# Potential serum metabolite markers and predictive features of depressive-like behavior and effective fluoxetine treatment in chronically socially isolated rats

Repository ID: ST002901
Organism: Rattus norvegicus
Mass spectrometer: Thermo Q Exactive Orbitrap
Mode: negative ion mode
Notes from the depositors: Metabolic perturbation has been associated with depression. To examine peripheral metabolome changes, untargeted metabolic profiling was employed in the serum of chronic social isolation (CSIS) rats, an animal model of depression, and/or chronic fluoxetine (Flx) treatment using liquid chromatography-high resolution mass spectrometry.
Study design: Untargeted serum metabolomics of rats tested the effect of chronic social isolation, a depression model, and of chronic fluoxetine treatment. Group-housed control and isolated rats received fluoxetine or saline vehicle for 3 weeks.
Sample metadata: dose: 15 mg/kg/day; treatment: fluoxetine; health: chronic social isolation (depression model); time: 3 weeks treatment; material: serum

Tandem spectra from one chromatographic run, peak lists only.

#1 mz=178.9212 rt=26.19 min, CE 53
mz_values: [57.9754,68.9805,70.3437,72.8183,73.3236,82.7299,88.2897,110.6261,150.8921,163.6858]
intensity_values: [100,56,56,68,57,63,61,57,62,65]

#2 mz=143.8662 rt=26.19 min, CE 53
mz_values: [65.0407,65.4188,76.6547,85.3853,106.2990,110.0512,125.6173]
intensity_values: [78,74,82,86,91,82,100]

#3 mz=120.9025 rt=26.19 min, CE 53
mz_values: [50.4729,54.5323,58.3652,60.1518,72.3850,78.9175,79.1582,90.3198,113.1699]
intensity_values: [100,96,88,74,85,76,84,98,97]

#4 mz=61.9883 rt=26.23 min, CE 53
mz_values: [61.9883]
intensity_values: [100]

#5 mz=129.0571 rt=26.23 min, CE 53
mz_values: [51.3474,51.4898,75.5063,79.0082,81.5741,84.9441]
intensity_values: [87,73,99,88,81,100]

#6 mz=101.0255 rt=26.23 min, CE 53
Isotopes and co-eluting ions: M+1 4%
mz_values: [52.5154,52.9214,95.1691]
intensity_values: [93,84,100]

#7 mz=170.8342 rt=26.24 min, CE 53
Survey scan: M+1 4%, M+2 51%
mz_values: [51.0808,53.8171,57.3485,70.8715,72.3766,78.9004,79.5459,170.8341]
intensity_values: [36,38,37,39,39,42,45,100]

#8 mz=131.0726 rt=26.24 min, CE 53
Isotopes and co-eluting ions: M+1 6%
mz_values: [53.5840,56.0121,57.2173,84.1588,90.4647,131.0731]
intensity_values: [52,52,52,54,69,100]

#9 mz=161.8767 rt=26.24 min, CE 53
mz_values: [72.0093,81.9892,143.8660,156.0434,161.8765]
intensity_values: [50,50,100,62,76]

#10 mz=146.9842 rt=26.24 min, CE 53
mz_values: [61.9883,89.0252]
intensity_values: [100,5]

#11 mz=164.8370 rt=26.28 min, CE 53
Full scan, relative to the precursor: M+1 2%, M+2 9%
mz_values: [53.2967,67.3823,67.6236,69.8927,147.5099,164.8371]
intensity_values: [10,12,10,10,12,100]

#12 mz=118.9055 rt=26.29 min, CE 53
mz_values: [59.5301,70.0498,77.2702,90.5708,92.3069]
intensity_values: [80,78,87,88,100]

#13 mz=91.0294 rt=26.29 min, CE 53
mz_values: [54.4097,59.4195,81.6085,91.0293]
intensity_values: [27,30,36,100]

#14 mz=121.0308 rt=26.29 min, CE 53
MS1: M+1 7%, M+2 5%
mz_values: [50.5205,54.2202,64.9264,69.4646,83.3926,121.0309]
intensity_values: [18,20,22,20,22,100]

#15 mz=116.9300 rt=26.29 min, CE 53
mz_values: [62.1079,73.0297,77.8466,88.1654,99.9269,107.7838,112.5264,116.9298]
intensity_values: [19,48,19,20,100,23,24,79]

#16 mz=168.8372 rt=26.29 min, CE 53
mz_values: [50.8635,54.9334,74.1482,75.2072,84.3693,93.8843,110.7334,112.2947,155.5436,168.8376]
intensity_values: [67,64,76,77,72,77,90,74,74,100]

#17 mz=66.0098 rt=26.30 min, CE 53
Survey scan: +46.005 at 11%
mz_values: [51.2269,55.3642,66.0097]
intensity_values: [5,5,100]

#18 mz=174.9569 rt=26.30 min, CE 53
mz_values: [58.1551,68.2397,69.6500,78.1873,79.3762,80.7914,84.4150,164.7094]
intensity_values: [97,84,87,81,93,92,97,100]

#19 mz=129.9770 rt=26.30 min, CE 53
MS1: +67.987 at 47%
mz_values: [60.2967,61.9883,65.2432,70.4227,98.3044,107.0389,112.4531]
intensity_values: [58,100,70,67,66,68,70]

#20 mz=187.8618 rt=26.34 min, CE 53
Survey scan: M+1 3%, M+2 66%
mz_values: [59.0661,61.9883,141.8693,159.8797]
intensity_values: [10,98,100,50]

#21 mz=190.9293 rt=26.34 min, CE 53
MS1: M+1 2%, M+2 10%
mz_values: [57.3580,57.8253,61.6575,65.0889,65.8065,102.9501,114.5769,128.1198]
intensity_values: [43,42,39,35,54,100,40,47]

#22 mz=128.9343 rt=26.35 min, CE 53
mz_values: [54.1873,64.5781,81.7567,108.4250,115.1178]
intensity_values: [84,87,91,88,100]

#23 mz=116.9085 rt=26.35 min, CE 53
mz_values: [73.0294,99.9267,106.9107]
intensity_values: [25,100,20]

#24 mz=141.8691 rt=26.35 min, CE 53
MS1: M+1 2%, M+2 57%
mz_values: [51.8744,64.0282,67.1333,69.9845,92.3024,95.6667,130.9855]
intensity_values: [94,78,83,84,88,86,100]

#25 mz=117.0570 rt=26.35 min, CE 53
mz_values: [71.9331,79.1594,99.9267,105.2269]
intensity_values: [19,18,100,20]

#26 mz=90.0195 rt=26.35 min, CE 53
mz_values: [52.2409,54.5421,67.1383]
intensity_values: [100,89,99]

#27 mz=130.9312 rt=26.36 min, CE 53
mz_values: [53.8962,60.3289,63.6422,85.0667]
intensity_values: [83,75,76,100]

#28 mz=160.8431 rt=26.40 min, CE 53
mz_values: [55.0551,72.8203,77.2120,77.7392,77.8827,78.7331,104.6966,160.8434]
intensity_values: [4,3,4,4,3,3,4,100]

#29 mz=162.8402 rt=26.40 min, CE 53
mz_values: [50.8163,54.7405,57.3454,70.1978,78.2468,79.0645,82.4839,111.6328,136.3628,162.8403]
intensity_values: [3,3,3,3,3,4,3,3,4,100]

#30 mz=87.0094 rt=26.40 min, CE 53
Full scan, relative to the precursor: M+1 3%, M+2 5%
mz_values: [59.2986,67.0618,87.0094]
intensity_values: [34,39,100]

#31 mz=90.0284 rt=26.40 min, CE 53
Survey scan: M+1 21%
mz_values: [68.7981,81.4442,86.3719,90.0285]
intensity_values: [6,6,6,100]

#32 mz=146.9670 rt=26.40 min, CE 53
mz_values: [61.9883,62.0593,89.0251,142.1522]
intensity_values: [100,3,8,4]

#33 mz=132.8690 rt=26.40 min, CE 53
mz_values: [70.3163,91.9746,118.2614,130.6126,132.8689]
intensity_values: [12,21,13,15,100]

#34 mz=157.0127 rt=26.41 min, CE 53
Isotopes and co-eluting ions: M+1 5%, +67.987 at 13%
mz_values: [54.9195,60.0549,62.9119,73.9534,89.0251,90.8985,154.9349]
intensity_values: [11,12,13,13,100,15,17]

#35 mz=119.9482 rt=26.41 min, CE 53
mz_values: [50.5109,55.0295,61.9882,82.0952]
intensity_values: [11,13,100,14]

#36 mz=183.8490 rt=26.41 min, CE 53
mz_values: [50.1195,55.3669,57.9756,65.8597,88.9577,91.4975,103.6981,125.2502,135.0355]
intensity_values: [31,27,100,26,32,30,34,32,34]

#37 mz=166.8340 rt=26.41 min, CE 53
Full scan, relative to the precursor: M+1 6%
mz_values: [57.2686,66.2181,71.9834,95.7338,128.4558]
intensity_values: [86,88,94,96,100]

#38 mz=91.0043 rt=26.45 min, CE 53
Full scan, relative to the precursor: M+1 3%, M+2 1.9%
mz_values: [52.7135,53.7362,57.1116,71.5005,71.9029,85.5244]
intensity_values: [78,76,81,91,89,100]

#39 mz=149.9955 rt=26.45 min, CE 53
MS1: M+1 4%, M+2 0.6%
mz_values: [75.8857,91.9724,97.8510,99.2990,115.3759,119.8293]
intensity_values: [100,96,93,86,96,85]

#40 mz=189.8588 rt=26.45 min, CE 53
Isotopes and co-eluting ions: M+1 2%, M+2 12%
mz_values: [61.9882,93.0944,143.8663,161.8766,183.9889,189.8602]
intensity_values: [100,9,70,54,9,13]

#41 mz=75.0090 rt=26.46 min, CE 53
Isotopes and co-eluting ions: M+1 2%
mz_values: [51.2652,52.2678,59.8145,64.6090,66.6468,71.1206,75.0089]
intensity_values: [10,12,14,11,14,14,100]

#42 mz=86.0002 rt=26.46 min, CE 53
mz_values: [51.4550,54.1008,73.5016,86.0004]
intensity_values: [19,18,19,100]

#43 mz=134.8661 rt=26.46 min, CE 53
mz_values: [64.1900,74.5605,102.4357,134.8668]
intensity_values: [13,12,12,100]

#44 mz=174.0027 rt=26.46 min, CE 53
mz_values: [51.4575,58.2010,61.8212,61.9883,76.3868,90.4051]
intensity_values: [12,11,11,100,12,14]

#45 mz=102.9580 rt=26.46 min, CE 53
mz_values: [57.0344,59.0137,66.0104,89.0317]
intensity_values: [82,100,60,54]

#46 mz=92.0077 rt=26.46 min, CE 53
mz_values: [54.1431,69.0560,77.9803]
intensity_values: [95,94,100]

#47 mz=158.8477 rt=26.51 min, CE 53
mz_values: [51.6622,53.5967,58.4702,60.0794,66.0349,83.2516,114.4157,158.8477]
intensity_values: [29,31,29,31,33,47,39,100]

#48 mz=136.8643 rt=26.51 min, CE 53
mz_values: [66.9920,93.0357,94.0693,136.8642]
intensity_values: [24,86,26,100]

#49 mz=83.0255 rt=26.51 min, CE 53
mz_values: [50.3535,51.7780,55.7266,61.2852,83.0257]
intensity_values: [30,31,35,35,100]

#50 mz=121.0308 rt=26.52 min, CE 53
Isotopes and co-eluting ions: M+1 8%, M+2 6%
mz_values: [58.0838,61.9882,74.8834,90.9651]
intensity_values: [47,100,51,64]

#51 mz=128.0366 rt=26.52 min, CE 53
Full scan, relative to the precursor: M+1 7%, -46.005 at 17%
mz_values: [56.4848,56.5684,57.6611,57.7712,61.8719,66.9441,70.9208,77.6336,128.0365]
intensity_values: [46,46,53,48,49,50,53,52,100]

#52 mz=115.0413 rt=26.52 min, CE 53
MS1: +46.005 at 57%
mz_values: [55.4679,57.1657,66.9290,82.2999,91.9754,103.6106]
intensity_values: [74,66,71,86,100,89]

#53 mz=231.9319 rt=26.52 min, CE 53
mz_values: [91.9764,125.1038,154.9488,189.1681]
intensity_values: [100,86,80,85]

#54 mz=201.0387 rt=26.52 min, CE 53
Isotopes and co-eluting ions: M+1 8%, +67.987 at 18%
mz_values: [51.3769,80.4817,89.0250,91.0154,91.9726,160.5487,185.5510]
intensity_values: [56,48,100,67,52,60,56]

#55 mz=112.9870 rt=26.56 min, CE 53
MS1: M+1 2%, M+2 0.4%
mz_values: [57.6408,65.7064,68.2606,68.9958,109.3309]
intensity_values: [6,7,10,100,7]

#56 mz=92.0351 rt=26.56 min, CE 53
mz_values: [53.4700,92.0354]
intensity_values: [6,100]

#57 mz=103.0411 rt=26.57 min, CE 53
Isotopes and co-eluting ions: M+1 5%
mz_values: [57.0343,59.0137,73.0294,103.0413]
intensity_values: [58,72,48,100]

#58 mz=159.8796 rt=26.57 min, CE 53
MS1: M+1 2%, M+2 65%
mz_values: [57.9754,63.7586,70.1501,107.6461,141.8692,159.8801]
intensity_values: [50,32,35,36,100,89]

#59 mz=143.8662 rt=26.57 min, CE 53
mz_values: [53.9325,79.0045,104.8725,128.0020]
intensity_values: [64,100,79,85]

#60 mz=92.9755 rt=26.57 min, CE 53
mz_values: [50.9372,60.0264,65.0145,66.9238,71.9688,86.1183]
intensity_values: [66,78,100,77,82,87]

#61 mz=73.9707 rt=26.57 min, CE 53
mz_values: [53.8131,73.9708]
intensity_values: [82,100]

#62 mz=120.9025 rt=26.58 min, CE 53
mz_values: [58.1119,84.2876,93.0564,106.4477]
intensity_values: [92,87,100,90]

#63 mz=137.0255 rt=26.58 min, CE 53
mz_values: [84.7083,93.0353,109.8750]
intensity_values: [34,100,36]

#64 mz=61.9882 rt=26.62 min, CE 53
mz_values: [61.9883]
intensity_values: [100]

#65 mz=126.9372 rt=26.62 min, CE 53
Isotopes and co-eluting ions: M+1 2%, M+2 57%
mz_values: [52.0248,65.8486,67.5266,80.3195,82.9464,86.0251,92.5044]
intensity_values: [28,27,31,31,100,28,27]

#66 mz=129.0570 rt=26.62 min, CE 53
mz_values: [53.6257,58.1735,61.1245,61.6976,69.3653,84.9437]
intensity_values: [55,50,48,49,50,100]

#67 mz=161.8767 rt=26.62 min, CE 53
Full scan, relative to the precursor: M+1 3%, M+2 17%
mz_values: [50.8852,88.1766,121.6856,138.3170,143.8665]
intensity_values: [33,40,45,45,100]

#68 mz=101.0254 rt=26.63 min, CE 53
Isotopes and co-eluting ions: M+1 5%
mz_values: [52.2198,53.1118,54.0175,59.8256,61.3550,80.3320]
intensity_values: [95,87,80,93,91,100]

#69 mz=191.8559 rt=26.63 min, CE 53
mz_values: [61.9882,89.6589,108.4889,115.3235,123.4073,130.8926,144.3783,145.8631,163.5759,177.3923]
intensity_values: [100,40,42,45,40,40,46,51,41,46]

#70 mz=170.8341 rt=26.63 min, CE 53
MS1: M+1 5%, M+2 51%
mz_values: [58.1859,160.3718]
intensity_values: [100,94]

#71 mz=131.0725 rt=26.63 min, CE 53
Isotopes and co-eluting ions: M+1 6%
mz_values: [55.4158,56.4446,57.6964,71.6848,76.3553,77.2746,83.6056,85.0667,103.1443]
intensity_values: [84,93,90,100,95,99,93,98,93]

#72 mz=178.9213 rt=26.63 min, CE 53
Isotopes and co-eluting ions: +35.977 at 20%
mz_values: [57.9755,69.5795,76.9216,87.1945]
intensity_values: [100,68,73,80]

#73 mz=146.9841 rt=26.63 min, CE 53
mz_values: [61.9883,89.0252,97.0542]
intensity_values: [100,7,4]

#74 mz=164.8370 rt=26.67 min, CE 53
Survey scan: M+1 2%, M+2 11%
mz_values: [55.0130,75.4287,76.8505,116.3372,164.8372]
intensity_values: [8,8,8,8,100]

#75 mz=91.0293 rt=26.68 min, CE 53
mz_values: [57.9736,67.5232,69.8399,77.1171,91.0295]
intensity_values: [41,34,37,34,100]

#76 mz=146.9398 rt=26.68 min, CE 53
mz_values: [50.6903,53.7065,56.2400,61.9883,69.2892,73.4125,87.9260,89.0253,93.2592]
intensity_values: [4,4,4,100,4,4,5,6,4]

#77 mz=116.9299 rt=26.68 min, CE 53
mz_values: [76.1291,99.9271,112.4755,116.9299]
intensity_values: [17,100,16,52]

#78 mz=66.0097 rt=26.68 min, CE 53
mz_values: [58.5185,59.5197,61.3089,66.0097]
intensity_values: [7,6,7,100]

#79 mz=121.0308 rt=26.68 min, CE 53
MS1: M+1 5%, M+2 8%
mz_values: [52.9629,89.9227,96.1350,121.0310]
intensity_values: [26,25,31,100]

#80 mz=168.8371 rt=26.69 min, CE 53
mz_values: [53.0699,66.0757,89.1053,96.0845]
intensity_values: [82,87,100,90]

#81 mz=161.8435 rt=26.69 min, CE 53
mz_values: [50.9067,91.9133,93.1220,102.0917,118.9952,143.8664]
intensity_values: [31,36,35,34,35,100]

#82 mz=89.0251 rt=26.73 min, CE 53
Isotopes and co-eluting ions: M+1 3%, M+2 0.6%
mz_values: [71.0139,87.0092,89.0251]
intensity_values: [3,2,100]

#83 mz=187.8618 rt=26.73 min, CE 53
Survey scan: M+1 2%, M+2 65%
mz_values: [53.0182,59.0142,61.9883,62.9569,141.8693,157.1787,159.8799,187.8614]
intensity_values: [5,5,100,5,86,6,59,10]

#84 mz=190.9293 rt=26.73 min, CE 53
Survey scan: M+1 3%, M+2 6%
mz_values: [52.2017,57.1596,58.5631,58.6441,59.7559,102.9500,114.0853,135.2883,146.9395,164.7415]
intensity_values: [49,59,46,44,48,90,52,57,100,54]

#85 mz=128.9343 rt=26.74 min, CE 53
mz_values: [80.6504,82.1305,94.4326,96.0507,98.9910,111.8449,123.5728]
intensity_values: [96,84,81,100,75,87,82]

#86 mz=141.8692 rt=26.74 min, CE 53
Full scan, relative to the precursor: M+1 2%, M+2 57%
mz_values: [55.5096,78.6629,80.7542,100.7170]
intensity_values: [86,100,93,100]

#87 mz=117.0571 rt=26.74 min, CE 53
mz_values: [73.0296,83.0006,91.9740,99.9268]
intensity_values: [58,33,40,100]

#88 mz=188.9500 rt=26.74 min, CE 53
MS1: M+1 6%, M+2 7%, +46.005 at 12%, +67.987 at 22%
mz_values: [62.2567,67.0105,87.6483,103.7752,105.2406,131.5790,144.6863,144.9612,152.6003,178.2685]
intensity_values: [60,63,77,60,63,66,66,100,78,81]

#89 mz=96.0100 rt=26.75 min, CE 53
mz_values: [68.0142]
intensity_values: [100]

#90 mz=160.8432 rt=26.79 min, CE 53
mz_values: [63.3677,66.6195,77.9111,85.3688,106.2944,137.8785,160.8433]
intensity_values: [2,3,2,3,3,3,100]

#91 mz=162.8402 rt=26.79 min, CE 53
mz_values: [52.3947,66.7292,77.1266,77.5323,85.4264,90.6706,92.7156,113.8880,129.6662,162.8402]
intensity_values: [3,3,3,3,3,3,3,3,3,100]

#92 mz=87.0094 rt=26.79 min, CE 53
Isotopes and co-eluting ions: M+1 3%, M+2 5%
mz_values: [72.9176,78.5824,83.1074,87.0095]
intensity_values: [38,41,40,100]

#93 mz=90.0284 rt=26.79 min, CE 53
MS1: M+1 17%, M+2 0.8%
mz_values: [54.4417,66.9015,75.9783,90.0286]
intensity_values: [5,6,6,100]

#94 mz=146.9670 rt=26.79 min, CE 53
mz_values: [59.9623,61.9882,85.0578,89.0252,102.9496,138.1421]
intensity_values: [3,100,3,5,4,5]

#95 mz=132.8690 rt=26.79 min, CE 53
mz_values: [70.4291,96.4758,131.3540,132.8690]
intensity_values: [18,18,21,100]

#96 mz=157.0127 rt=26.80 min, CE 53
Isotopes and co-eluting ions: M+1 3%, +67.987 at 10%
mz_values: [54.1571,58.7883,60.7567,78.2553,78.5922,89.0251,100.2824,101.5484,110.3446]
intensity_values: [14,14,16,17,18,100,19,17,19]

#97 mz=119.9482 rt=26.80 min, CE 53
mz_values: [56.9832,61.9882,81.1044,91.9769,107.9783,110.9479]
intensity_values: [9,100,14,12,12,11]

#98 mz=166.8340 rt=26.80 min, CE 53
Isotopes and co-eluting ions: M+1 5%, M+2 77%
mz_values: [83.6709,84.1353,91.0856,95.5442,107.2860,166.8345]
intensity_values: [82,83,88,95,86,100]

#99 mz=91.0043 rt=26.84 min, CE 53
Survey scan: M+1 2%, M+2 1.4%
mz_values: [50.2053,51.1208,56.6206,57.7257,62.2936,68.0998,78.4911]
intensity_values: [88,84,83,100,89,97,82]

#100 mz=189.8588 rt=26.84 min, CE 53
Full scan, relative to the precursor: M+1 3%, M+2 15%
mz_values: [61.9883,143.8662,161.8769,189.8587]
intensity_values: [100,77,51,7]
